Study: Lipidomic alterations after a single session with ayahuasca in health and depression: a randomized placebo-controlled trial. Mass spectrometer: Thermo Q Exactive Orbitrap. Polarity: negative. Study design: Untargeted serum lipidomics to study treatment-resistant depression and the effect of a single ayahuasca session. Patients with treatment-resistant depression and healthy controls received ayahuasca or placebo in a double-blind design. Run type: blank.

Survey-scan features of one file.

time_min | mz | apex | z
4.99 | 141.0116 | 2.6e5 | -
4.99 | 245.1030 | 8.3e4 | -
5.00 | 347.8783 | 9.2e4 | -
5.00 | 255.1239 | 8.5e4 | -
5.00 | 175.0976 | 8.0e4 | -
5.01 | 140.9719 | 1.3e5 | -
5.04 | 122.0329 | 1.0e5 | -
5.04 | 213.1135 | 7.0e4 | -
5.04 | 165.0556 | 6.8e4 | -
5.05 | 224.0233 | 9.9e4 | -
5.05 | 171.0664 | 7.2e4 | -
5.05 | 147.0132 | 6.9e4 | -
5.06 | 123.0565 | 6.8e4 | -
5.07 | 178.9633 | 8.9e4 | -
5.07 | 183.0331 | 8.1e4 | -
5.07 | 229.1443 | 8.0e4 | -
5.08 | 172.1060 | 6.9e4 | -
5.10 | 624.2364 | 8.6e4 | -
5.10 | 512.8382 | 7.1e4 | -
5.10 | 169.9360 | 6.8e4 | -
5.11 | 357.1920 | 8.5e4 | -
5.12 | 146.9719 | 1.3e5 | -
5.12 | 375.2936 | 8.2e4 | -
5.13 | 209.0043 | 8.5e4 | -
5.13 | 211.9314 | 7.7e4 | -
5.13 | 128.0046 | 7.1e4 | -
5.15 | 230.0281 | 7.8e4 | -
5.15 | 372.8656 | 7.6e4 | -
5.15 | 864.5761 | 6.9e4 | -
5.16 | 125.9001 | 1.2e5 | -
5.16 | 490.8733 | 6.9e4 | -
5.17 | 141.0114 | 2.7e5 | -
5.17 | 118.0412 | 1.1e5 | -
5.18 | 227.1291 | 9.9e4 | -
5.18 | 189.0073 | 8.1e4 | -
5.18 | 157.0355 | 7.3e4 | -
5.18 | 149.0094 | 7.0e4 | -
5.20 | 597.2174 | 7.5e4 | -
5.20 | 343.0372 | 6.9e4 | -
5.20 | 249.1496 | 6.8e4 | -
5.21 | 375.2753 | 3.2e5 | 1
5.21 | 547.2611 | 3.1e5 | 1
5.21 | 358.9514 | 7.5e4 | -
5.21 | 457.9983 | 7.4e4 | -
5.22 | 470.2608 | 1.1e5 | -
5.22 | 843.5946 | 1.0e5 | -
5.22 | 216.9201 | 9.7e4 | -
5.22 | 407.2651 | 8.7e4 | -
5.22 | 866.5902 | 8.4e4 | -
5.22 | 361.0121 | 8.4e4 | -
5.22 | 471.2623 | 7.5e4 | -
5.23 | 280.2365 | 1.2e5 | -
5.23 | 544.2866 | 8.7e4 | -
5.23 | 176.9810 | 7.9e4 | -
5.24 | 145.0870 | 8.9e4 | -
5.24 | 522.2390 | 7.5e4 | -
5.24 | 333.1558 | 6.7e4 | -
5.26 | 113.0245 | 8.7e4 | -
5.26 | 297.2799 | 7.6e4 | -
5.28 | 127.0765 | 7.8e4 | -
5.29 | 378.9852 | 9.2e4 | -
5.29 | 286.9510 | 7.3e4 | -
5.32 | 845.6102 | 9.4e4 | -
5.32 | 356.9769 | 8.9e4 | -
5.34 | 357.1921 | 9.5e4 | -
5.34 | 211.9315 | 7.7e4 | -
5.34 | 189.0074 | 7.5e4 | -
5.36 | 521.2376 | 1.7e5 | -
5.36 | 216.9167 | 1.5e5 | -
5.36 | 567.2248 | 1.3e5 | -
5.36 | 157.0506 | 9.7e4 | -
5.36 | 331.1762 | 7.8e4 | -
5.36 | 129.0194 | 7.6e4 | -
5.37 | 512.8385 | 7.5e4 | -
5.37 | 141.0259 | 7.0e4 | -
5.38 | 285.2710 | 9.3e4 | -
5.39 | 435.8611 | 6.8e4 | -
5.41 | 541.3231 | 2.3e5 | -
5.41 | 510.3289 | 7.6e4 | -
5.42 | 173.0818 | 1.9e5 | -
5.42 | 327.1810 | 1.7e5 | -
5.42 | 313.1650 | 1.7e5 | -
5.42 | 259.1553 | 9.7e4 | -
5.42 | 123.0565 | 8.4e4 | -
5.43 | 372.2752 | 3.5e5 | -
5.43 | 242.2208 | 2.5e5 | -
5.43 | 471.2820 | 2.5e5 | -
5.43 | 125.9002 | 1.9e5 | -
5.43 | 101.0608 | 1.9e5 | -
5.43 | 282.9712 | 1.6e5 | -
5.43 | 229.0445 | 1.3e5 | -
5.43 | 301.1657 | 1.3e5 | -
5.43 | 225.1133 | 1.2e5 | -
5.43 | 249.1499 | 1.0e5 | -
5.43 | 299.1865 | 1.0e5 | -
5.44 | 543.2843 | 4.2e5 | 1
5.44 | 337.2365 | 2.1e5 | -
5.44 | 437.2759 | 1.9e5 | -
5.44 | 202.9969 | 1.9e5 | -
5.44 | 248.0800 | 1.7e5 | -
5.44 | 514.3052 | 1.4e5 | -
5.44 | 241.1446 | 1.4e5 | -
5.44 | 270.2523 | 1.3e5 | -
5.44 | 437.0244 | 1.3e5 | -
5.44 | 171.0201 | 1.3e5 | -
5.44 | 187.1340 | 1.2e5 | -
5.44 | 271.2281 | 1.2e5 | -
5.44 | 117.0558 | 1.2e5 | -
5.44 | 259.1187 | 1.1e5 | -
5.44 | 245.1030 | 8.7e4 | -
5.45 | 615.3243 | 4.3e5 | 1
5.45 | 585.5099 | 4.2e5 | -
5.45 | 392.2657 | 3.8e5 | -
5.45 | 507.3540 | 3.4e5 | 1
5.45 | 159.0663 | 3.1e5 | -
5.45 | 817.5799 | 3.0e5 | -
5.45 | 312.1723 | 3.0e5 | -
5.45 | 613.5413 | 2.7e5 | -
5.45 | 445.2570 | 2.6e5 | -
5.45 | 168.0198 | 2.0e5 | -
5.45 | 314.9807 | 1.8e5 | -
5.45 | 381.3373 | 1.7e5 | -
5.45 | 315.1452 | 1.6e5 | -
5.45 | 366.9935 | 1.6e5 | -
5.45 | 273.1348 | 1.6e5 | -
5.45 | 412.9805 | 1.5e5 | -
5.45 | 159.1026 | 1.5e5 | -
5.45 | 285.2072 | 1.5e5 | -
5.45 | 387.2022 | 1.5e5 | -
5.45 | 201.0770 | 1.4e5 | -
5.45 | 185.0278 | 1.4e5 | -
5.45 | 283.1920 | 1.4e5 | -
5.45 | 531.2842 | 1.3e5 | -
5.45 | 246.9946 | 1.2e5 | -
5.45 | 494.3413 | 1.1e5 | -
5.45 | 257.1032 | 1.1e5 | -
5.45 | 361.1874 | 1.0e5 | -
5.45 | 155.1077 | 1.0e5 | -
5.45 | 243.1601 | 9.1e4 | -
5.45 | 206.9805 | 8.7e4 | -
5.47 | 591.2799 | 4.0e5 | 1
5.47 | 618.2987 | 3.9e5 | 1
5.47 | 132.8679 | 3.7e5 | -
5.47 | 213.0256 | 3.2e5 | -
5.47 | 339.2907 | 2.3e5 | -
5.47 | 430.9915 | 2.3e5 | -
5.47 | 134.8651 | 2.2e5 | -
5.47 | 483.2624 | 1.9e5 | -
5.47 | 496.3135 | 1.8e5 | -
5.47 | 207.0121 | 1.8e5 | -
5.47 | 139.0069 | 1.7e5 | -
5.47 | 523.3307 | 1.6e5 | -
5.47 | 423.3852 | 1.6e5 | -
5.47 | 329.1609 | 1.6e5 | -
5.47 | 137.0245 | 1.4e5 | -
5.47 | 287.0442 | 1.4e5 | -
5.47 | 377.0047 | 1.3e5 | -
5.47 | 515.3002 | 1.2e5 | -
5.47 | 300.0806 | 1.2e5 | -
5.47 | 415.2341 | 1.1e5 | -
5.47 | 287.1503 | 9.6e4 | -
5.47 | 127.9964 | 8.3e4 | -
5.48 | 265.1481 | 2.4e5 | -
5.48 | 490.2501 | 2.3e5 | -
5.48 | 467.2863 | 2.1e5 | -
5.48 | 227.1652 | 1.6e5 | -
5.48 | 173.0456 | 1.6e5 | -
5.48 | 483.3097 | 1.4e5 | -
5.48 | 360.0168 | 1.3e5 | -
5.48 | 255.1239 | 1.3e5 | -
5.48 | 431.2290 | 1.3e5 | -
5.48 | 227.0926 | 1.2e5 | -
5.48 | 227.1290 | 1.1e5 | -
5.48 | 300.2626 | 1.1e5 | -
5.49 | 513.3025 | 2.7e5 | -
5.49 | 301.0777 | 1.7e5 | -
5.49 | 299.1498 | 1.4e5 | -
5.49 | 314.9154 | 1.2e5 | -
5.50 | 217.0871 | 1.5e5 | -
5.50 | 233.9786 | 1.0e5 | -
5.50 | 274.9623 | 9.6e4 | -
5.50 | 336.9518 | 8.7e4 | -
5.50 | 215.1651 | 8.3e4 | -
5.51 | 203.0298 | 1.7e5 | -
5.51 | 136.8630 | 1.1e5 | -
5.51 | 818.5850 | 1.0e5 | -
5.53 | 476.9847 | 1.0e5 | -
5.54 | 614.9844 | 1.0e5 | -
5.54 | 253.1445 | 9.2e4 | -
5.54 | 286.9510 | 8.1e4 | -
5.54 | 457.9982 | 7.8e4 | -
5.54 | 249.1497 | 6.8e4 | -
5.55 | 131.0615 | 8.3e4 | -
5.56 | 203.9827 | 1.1e5 | -
5.56 | 269.0132 | 1.0e5 | -
5.56 | 285.2071 | 8.5e4 | -
5.56 | 572.8047 | 7.3e4 | -
5.58 | 512.8385 | 7.1e4 | -
5.58 | 113.0245 | 6.7e4 | -
5.59 | 147.9630 | 1.7e5 | -
